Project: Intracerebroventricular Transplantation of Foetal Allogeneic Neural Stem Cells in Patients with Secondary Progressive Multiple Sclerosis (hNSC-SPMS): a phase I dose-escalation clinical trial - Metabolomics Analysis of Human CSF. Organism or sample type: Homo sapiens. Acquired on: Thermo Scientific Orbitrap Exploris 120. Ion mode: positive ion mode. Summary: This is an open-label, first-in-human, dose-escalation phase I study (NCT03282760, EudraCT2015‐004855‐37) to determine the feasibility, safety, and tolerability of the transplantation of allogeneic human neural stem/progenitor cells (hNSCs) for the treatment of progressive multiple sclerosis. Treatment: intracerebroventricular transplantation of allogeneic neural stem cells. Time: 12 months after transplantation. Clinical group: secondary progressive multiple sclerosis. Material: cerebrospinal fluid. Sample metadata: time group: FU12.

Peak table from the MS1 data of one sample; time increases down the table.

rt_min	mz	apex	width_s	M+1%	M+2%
2.74	621.0776	2.6e5	4	50	32
2.74	319.2843	7.9e4	2	-	-
2.75	495.2908	1.6e5	1	26	-
2.75	387.3106	1.2e5	1	-	-
2.75	422.3476	5.3e4	1	-	-
2.75	87.0918	2.2e5	1	-	-
2.75	101.0712	1.1e5	1	-	-
2.75	124.0871	3.7e5	1	-	-
2.75	83.0605	2.9e5	1	-	-
2.75	507.0946	7.3e4	5	43	-
2.75	125.0711	5.6e4	5	-	-
2.76	348.2874	4.7e5	2	20	-
2.76	785.1467	3.3e5	2	71	51
2.76	102.1279	3.1e5	13	-	-
2.76	130.1591	1.4e5	12	-	-
2.76	326.3054	8.7e4	2	-	-
2.76	399.3946	7.6e4	1	-	-
2.76	141.1023	6.6e4	11	-	-
2.76	780.1915	6.3e4	1	-	-
2.76	308.2949	5.9e4	2	-	-
2.76	319.2996	5.9e4	2	-	-
2.76	725.1427	5.8e4	3	48	85
2.76	723.1435	5.0e4	3	-	-
2.76	444.3062	8.7e4	1	-	-
2.76	658.5107	8.3e4	2	35	-
2.76	649.1456	7.1e4	1	59	45
2.76	616.1225	5.7e4	5	-	-
2.77	636.1489	5.6e4	8	43	-
2.77	515.3558	6.0e4	2	-	-
2.78	619.4396	2.7e5	3	-	-
2.78	427.2456	1.7e5	1	24	-
2.78	614.4842	1.3e5	2	44	-
2.78	873.1591	6.6e4	2	-	-
2.78	874.1598	5.9e4	2	-	-
2.78	875.1576	5.6e4	2	50	-
2.78	447.1847	1.9e5	1	18	-
2.78	850.2515	1.4e5	2	76	-
2.78	471.3295	1.3e5	1	-	-
2.79	852.2303	5.5e5	2	77	63
2.79	565.0822	2.2e5	1	37	25
2.79	629.0984	2.2e5	1	54	34
2.79	840.1580	1.9e5	2	69	58
2.79	570.4580	1.8e5	1	36	-
2.79	583.0931	1.3e5	1	35	27
2.79	799.1624	1.1e5	2	55	43
2.79	561.1112	8.8e4	2	52	-
2.79	540.1243	5.3e5	1	40	23
2.79	845.1134	4.4e5	3	74	66
2.79	523.0975	3.5e5	1	38	20
2.79	469.3136	3.4e5	1	31	-
2.79	613.0672	1.8e5	2	40	30
2.79	663.4664	1.3e5	3	37	-
2.79	651.0803	8.6e4	1	33	-
2.79	228.2322	5.8e4	1	-	-
2.79	697.0756	1.1e5	1	65	52
2.80	391.0912	5.7e5	2	21	12
2.80	420.8851	3.0e5	3	-	-
2.80	359.0285	1.2e5	2	-	-
2.80	556.8601	1.1e5	8	-	-
2.80	578.2655	1.1e5	1	-	-
2.80	620.4432	1.1e5	3	-	-
2.80	422.8820	9.9e4	2	-	-
2.80	542.9281	8.5e4	1	-	-
2.80	243.9417	7.5e4	2	-	-
2.80	256.9620	6.9e4	2	-	-
2.80	338.9652	6.9e4	2	-	-
2.80	725.6173	6.7e4	1	-	-
2.80	383.2769	6.5e4	1	-	-
2.80	880.1683	6.4e4	2	68	-
2.80	490.8694	5.6e4	6	-	-
2.80	599.3745	5.4e4	1	-	-
2.80	493.2026	5.2e4	2	-	-
2.80	446.8875	5.2e4	2	-	-
2.80	401.0755	6.1e5	2	19	16
2.80	135.0029	6.1e5	2	-	-
2.80	270.9778	5.7e5	1	-	-
2.80	429.0888	5.7e5	2	31	23
2.80	415.0368	5.3e5	2	31	24
2.80	473.1151	4.1e5	2	31	25
2.80	467.1243	3.4e5	2	18	-
2.80	352.8976	3.2e5	2	-	-
2.80	218.9197	2.9e5	2	-	-
2.80	472.9021	2.8e5	19	8	-
2.80	73.0465	2.7e5	1	-	-
2.80	447.0999	2.6e5	2	34	20
2.80	553.1004	2.5e5	5	37	-
2.80	80.9479	2.0e5	1	-	-
2.80	474.9400	1.8e5	1	-	-
2.80	242.9255	1.6e5	1	-	-
2.80	406.9525	1.3e5	1	-	-
2.80	442.2904	1.1e5	2	-	-
2.80	354.8947	1.1e5	2	-	-
2.80	284.9102	1.1e5	2	-	-
2.80	382.0445	1.1e5	2	-	-
2.80	535.1705	1.0e5	1	48	-
2.80	414.1070	7.1e4	1	-	-
2.80	141.9586	7.0e4	2	-	-
2.80	635.8802	7.0e4	2	-	-
2.80	879.1671	6.6e4	2	-	-
2.80	503.1623	6.4e4	1	-	-
2.80	107.9670	6.3e4	2	-	-
2.80	132.9873	6.2e4	2	-	-
2.80	326.9667	6.1e4	1	-	-
2.80	162.9070	6.1e4	2	-	-
2.80	132.0033	5.9e4	2	-	-
2.80	120.9874	5.9e4	2	-	-
2.80	646.2533	5.7e4	1	-	-
2.80	147.0642	5.4e4	1	-	-
2.81	114.0735	6.6e5	2	4	-
2.81	105.0425	8.4e4	15	-	-
2.81	136.0482	5.0e4	4	-	-
2.81	83.0605	8.7e5	2	-	-
2.81	113.0711	7.7e5	1	-	-
2.81	575.4133	6.8e5	3	31	6
2.81	124.0870	5.6e5	1	-	-
2.81	763.0840	3.8e5	1	63	46
2.81	87.0918	1.9e5	1	-	-
2.81	717.0790	1.2e5	1	49	-
2.81	101.0711	1.0e5	2	-	-
2.81	676.8647	8.6e4	8	-	-
2.81	925.1736	8.2e4	2	57	33
2.81	785.0665	7.2e4	1	-	-
2.81	373.0807	5.7e4	3	-	-
2.81	782.5680	5.4e4	4	48	-
2.82	482.4054	3.3e5	3	30	-
2.82	817.1928	1.5e5	4	68	-
2.82	711.1284	1.1e5	2	56	-
2.82	570.4580	9.2e4	1	-	-
2.82	852.2300	5.3e5	3	79	62
2.82	702.2141	2.9e5	3	60	45
2.82	635.1301	2.9e5	4	50	-
2.82	540.1243	1.9e5	1	-	-
2.82	526.4316	1.9e5	2	36	-
2.82	505.0870	1.8e5	1	32	-
2.82	695.0967	7.8e4	2	53	40
2.82	760.8224	6.5e4	8	-	-
2.82	709.1483	6.2e4	1	52	-
2.83	787.1448	2.0e5	2	-	-
2.83	234.1320	1.2e5	2	26	-
2.83	713.1073	1.1e5	1	-	-
2.83	451.3395	1.0e5	2	-	-
2.83	685.4362	9.8e4	3	42	-
2.83	225.0429	7.8e4	1	-	-
2.83	140.0683	3.2e5	3	-	-
2.83	239.2369	1.5e5	2	13	-
2.83	312.3261	1.1e5	2	25	-
2.83	782.1892	6.4e4	2	-	-
2.83	358.2440	5.3e4	1	-	-
2.84	425.2875	5.4e5	1	24	-
2.84	353.2664	1.8e5	2	23	-
2.84	906.8264	1.3e5	3	-	-
2.84	841.0612	1.0e5	1	58	39
2.84	769.1164	1.0e5	2	76	34
2.84	768.1183	1.0e5	2	-	-
2.84	437.1936	9.4e4	3	22	-
2.84	804.8445	5.3e4	2	-	-
2.84	360.3238	2.3e5	1	25	-
2.84	819.1913	7.6e4	4	-	-
2.84	785.1468	4.1e5	2	78	-
2.84	788.1446	9.9e4	2	44	-
2.84	833.0401	6.5e4	1	-	-
2.84	653.1221	5.4e4	1	-	-
2.85	721.1855	3.3e5	2	62	43
2.85	438.3791	3.0e5	3	-	-
2.85	716.2294	2.1e5	1	-	-
2.85	727.1229	1.8e5	2	70	40
2.85	651.1250	1.3e5	1	-	-
2.85	311.2555	1.3e5	1	-	-
2.85	445.3407	1.2e5	3	-	-
2.85	158.0964	9.2e4	1	-	-
2.85	675.6762	3.2e5	2	-	-
2.85	394.3528	3.0e5	3	-	-
2.85	247.1665	2.9e5	1	-	-
2.85	321.3151	2.6e5	2	30	-
2.85	879.1870	8.9e4	1	-	-
2.86	308.0257	4.2e5	2	-	-
2.87	543.1027	6.5e5	2	-	-
2.87	856.4746	3.6e5	1	-	-
2.87	389.1121	3.2e5	2	-	-
2.87	261.1308	1.3e5	3	-	-
2.87	281.0520	7.0e5	2	-	-
2.87	617.0907	4.4e5	2	-	-
2.87	282.0514	2.7e5	2	-	-
2.87	147.0644	2.3e5	2	-	-
2.87	168.0548	2.2e5	2	-	-
2.87	300.0612	1.9e5	2	-	-
2.88	375.0948	7.2e5	2	-	-
2.88	541.1430	6.9e5	2	-	-
2.88	298.0820	5.5e5	2	-	-
2.88	315.0930	5.4e5	2	-	-
2.88	73.0465	4.7e5	1	-	-
2.88	322.0778	3.6e5	2	-	-
2.88	301.0582	2.7e5	2	-	-
2.88	905.0797	2.5e5	3	-	-
2.88	872.1824	2.4e5	3	-	-
2.88	264.0901	2.3e5	2	-	-
2.88	147.0662	2.1e5	1	-	-
2.88	299.0792	5.4e5	1	-	-
2.88	568.1916	4.1e5	2	-	-
2.88	877.1891	6.1e5	2	69	43
2.88	608.8772	3.2e5	20	-	-
2.89	540.1245	3.8e5	1	-	-
2.89	69.0446	1.9e5	1	-	-
2.89	74.0964	5.9e5	2	-	-
2.89	721.1856	3.3e5	2	63	-
2.89	871.1812	3.1e5	3	-	-
2.89	727.1229	2.9e5	1	-	-
2.89	118.0864	2.6e5	1	-	-
2.89	480.1572	2.4e5	1	-	-
2.89	102.1279	2.4e5	1	-	-
2.89	716.2297	2.4e5	1	-	-
2.89	873.1799	2.2e5	1	-	-
2.89	709.1684	2.0e5	1	-	-
2.89	878.2828	1.7e5	1	88	-
2.89	704.1938	1.3e5	1	-	-
2.89	121.9663	1.2e5	1	-	-
2.89	718.2275	1.2e5	1	-	-
2.89	174.1277	1.1e5	1	-	-
2.90	451.3396	3.9e5	1	-	-
2.90	907.0785	1.1e5	1	-	-
2.90	294.9390	6.9e5	9	-	-
2.90	403.2329	5.5e5	1	27	-
2.90	140.0683	3.3e5	3	-	-
2.90	465.1273	2.3e5	1	-	-
2.90	420.8851	1.7e5	8	-	-
2.90	492.4026	1.6e5	1	21	-
2.90	624.8476	9.3e4	3	-	-
2.90	329.1595	7.7e4	1	-	-
2.90	437.1937	6.7e4	4	-	-
2.90	820.2121	5.0e4	4	-	-
2.91	770.8514	2.9e5	13	17	-
2.91	358.2439	2.4e5	2	35	-
2.91	488.8727	1.4e5	8	-	-
2.91	593.1582	1.3e5	5	-	-
2.91	490.8695	6.8e4	2	-	-
2.91	67.0416	6.5e4	2	-	-
2.91	703.8673	5.1e4	4	-	-
2.91	80.9479	5.1e4	3	-	-
2.91	906.8264	1.4e5	2	-	-
2.91	499.9050	7.9e4	2	40	-
2.91	422.8821	7.4e4	4	-	-
2.91	567.8921	6.0e4	4	40	-
2.91	760.8224	6.0e4	8	-	-
2.91	354.8946	5.0e4	8	-	-
2.92	683.5437	6.5e5	1	37	-
2.92	421.2538	4.6e5	1	25	-
2.92	216.9227	2.8e5	9	-	-
2.92	770.4373	1.1e5	2	53	-
2.92	692.8352	8.4e4	3	-	-
2.92	489.2410	5.8e4	1	-	-
2.92	872.8322	5.8e4	2	-	-
2.92	913.1019	5.2e4	3	68	51
2.92	239.2369	2.0e5	2	14	-
2.92	556.8603	1.1e5	8	-	-
2.92	804.8449	5.4e4	1	-	-
2.93	234.1320	1.3e5	3	-	-
2.93	819.2114	1.3e5	4	-	-
2.93	447.0997	1.4e5	2	42	-
2.93	785.1467	8.3e5	1	59	53
2.93	845.1135	8.0e5	3	73	56
2.93	669.1563	3.8e5	1	60	40
2.93	727.1226	3.0e5	1	44	38
2.93	356.0692	1.2e5	4	-	-
2.93	635.1488	1.1e5	6	-	-
2.93	780.1912	1.0e5	1	-	-
2.93	373.0807	7.4e4	1	-	-
2.93	540.1471	6.8e4	5	-	-
2.94	877.1889	4.5e5	2	60	52
2.94	355.2820	3.0e5	2	24	-
2.94	635.1299	2.8e5	2	55	35
2.94	480.1573	2.5e5	11	-	-
2.94	731.1311	2.0e5	1	50	35
2.94	732.2247	1.9e5	1	72	-
2.94	299.0617	1.9e5	2	-	-
2.94	917.1529	1.8e5	5	87	64
2.94	564.1255	1.3e5	3	21	-
2.94	725.1228	9.0e4	1	-	-
2.94	357.0668	8.4e4	2	-	-
2.94	722.1861	8.2e4	2	-	-
2.94	716.2294	7.8e4	2	72	-
2.94	875.1777	7.7e4	3	-	-
2.94	308.0256	7.6e4	2	-	-
2.94	840.1823	5.9e4	3	69	73
2.94	630.1749	5.6e4	1	-	-
2.94	581.1140	5.6e4	5	-	-
2.94	730.2088	5.5e4	1	-	-
2.94	735.2234	5.0e4	1	-	-
2.94	923.1942	9.0e4	2	75	84
2.94	154.9902	7.3e4	22	-	-
2.95	878.2851	2.9e5	3	89	60
2.95	125.0711	1.3e5	1	-	-
2.95	101.0711	9.7e4	3	-	-
2.95	82.0527	7.7e4	1	-	-
2.95	100.0759	7.5e4	6	-	-
2.95	166.0975	7.0e4	2	-	-
2.95	114.0664	6.3e4	3	-	-
2.95	412.0932	6.0e4	8	-	-
2.95	474.9401	6.0e4	7	-	-
2.95	466.1273	5.4e4	6	-	-
2.95	582.2077	2.4e5	4	35	26
2.95	876.2677	1.9e5	3	80	-
2.95	558.1698	1.6e5	3	-	-
2.95	174.1277	1.5e5	22	-	-
2.95	88.1122	1.0e5	6	-	-
2.95	881.2827	1.0e5	2	40	-
2.95	184.9856	6.6e4	5	-	-
2.95	633.4555	5.6e4	2	-	-
2.96	87.0918	1.9e5	1	-	-
2.96	111.0919	1.4e5	2	-	-
2.96	914.1965	9.2e4	5	-	-
2.96	153.1135	8.9e4	2	-	-
2.96	100.1123	6.9e4	2	-	-
2.96	171.1492	6.7e4	2	-	-
2.96	482.1540	5.5e4	11	-	-
2.96	151.0978	5.0e4	1	-	-
2.96	376.3187	8.9e5	3	20	4
2.96	871.1809	3.2e5	4	73	66
2.96	354.3367	3.1e5	3	21	-
2.96	840.1578	1.7e5	1	64	51
2.96	709.1673	1.7e5	1	-	-
2.96	488.1092	1.3e5	16	33	-
2.96	103.9555	8.0e4	18	-	-
2.96	213.1418	6.5e4	22	-	-
2.96	438.2874	6.3e4	1	-	-
2.96	511.1283	6.0e4	1	-	-
2.96	413.0907	5.3e4	8	-	-
2.96	406.9526	4.9e4	6	-	-
2.97	247.1666	3.0e5	6	17	-
2.97	378.3344	5.4e4	2	-	-
2.97	619.0986	5.6e5	2	55	37
2.97	110.0202	4.7e5	11	-	-
2.97	614.1431	3.4e5	2	40	31
2.97	472.9022	2.5e5	6	-	-
2.97	374.3030	1.8e5	2	-	-
2.97	69.0447	1.5e5	6	-	-
2.97	777.2332	7.7e4	3	60	30
2.97	584.4739	7.6e4	2	36	-
2.97	597.1166	6.9e4	1	61	41
2.97	74.0964	8.1e5	19	-	-
2.97	687.1666	1.6e5	2	53	35
2.97	589.4290	1.3e5	2	33	-
2.97	913.1978	1.1e5	5	-	-
2.97	481.1571	8.6e4	7	-	-
2.97	776.2325	8.6e4	4	-	-
2.97	112.0181	5.5e4	12	-	-
2.98	124.0871	7.2e5	1	-	-
2.98	113.0711	6.9e5	2	-	-
2.98	431.9173	1.3e5	9	-	-
2.98	676.8648	8.4e4	6	-	-
2.98	576.1065	6.3e4	5	-	-
2.98	781.1882	2.0e5	4	64	47
2.98	703.2144	1.2e5	7	-	-
2.98	575.1057	1.0e5	6	-	-
2.98	357.0493	8.1e4	1	-	-
2.98	217.1046	8.1e4	7	-	-
2.98	915.1961	6.0e4	4	49	-
2.98	335.2557	5.6e4	2	-	-
2.98	630.1932	5.3e4	4	-	-
2.99	429.0888	3.4e5	2	30	20
2.99	545.4027	2.4e5	2	31	-
2.99	447.0995	2.4e5	2	29	22
2.99	794.2069	1.5e5	3	-	-
2.99	540.4476	1.5e5	2	24	-
2.99	912.1976	1.5e5	5	-	-
2.99	796.2048	1.2e5	4	64	25
2.99	670.1563	1.1e5	2	-	-
2.99	229.1410	5.4e4	10	-	-
2.99	725.1228	2.1e5	2	74	45
2.99	731.1307	1.9e5	2	58	39
2.99	732.2249	1.7e5	2	61	42
2.99	627.1194	9.2e4	5	57	37
2.99	799.1192	5.8e4	2	75	-
3.00	121.9663	1.4e5	18	-	-
3.00	795.2060	1.4e5	4	-	-
3.00	158.0964	1.0e5	22	-	-
3.00	487.1091	4.6e5	18	-	-
3.00	799.1623	3.9e5	3	73	56
3.00	297.2901	1.6e5	2	-	-
3.00	89.5068	1.4e5	22	-	-
3.01	501.3765	4.4e5	4	30	6
3.01	608.8772	2.8e5	7	13	-
3.01	702.2142	2.3e5	7	-	-
3.01	496.4211	1.6e5	3	30	-
3.01	352.8976	1.4e5	9	-	-
3.01	182.9851	1.1e5	22	-	-
3.01	744.8525	1.0e5	6	-	-
3.01	228.9557	8.0e4	9	-	-
3.01	790.2485	5.8e4	4	61	-
3.01	113.0711	8.1e5	1	-	-
3.01	83.0605	6.1e5	1	-	-
3.01	124.0871	5.8e5	1	-	-
3.01	540.8897	3.2e5	6	-	-
3.01	87.0918	2.7e5	1	-	-
3.01	101.0712	1.3e5	2	-	-
3.01	218.9197	9.8e4	8	-	-
3.01	614.1431	9.4e4	2	-	-
3.01	147.9837	7.3e4	7	-	-
3.01	165.1135	6.0e4	2	-	-
3.02	457.3502	8.5e5	4	26	5
3.02	619.0986	3.9e5	2	52	35
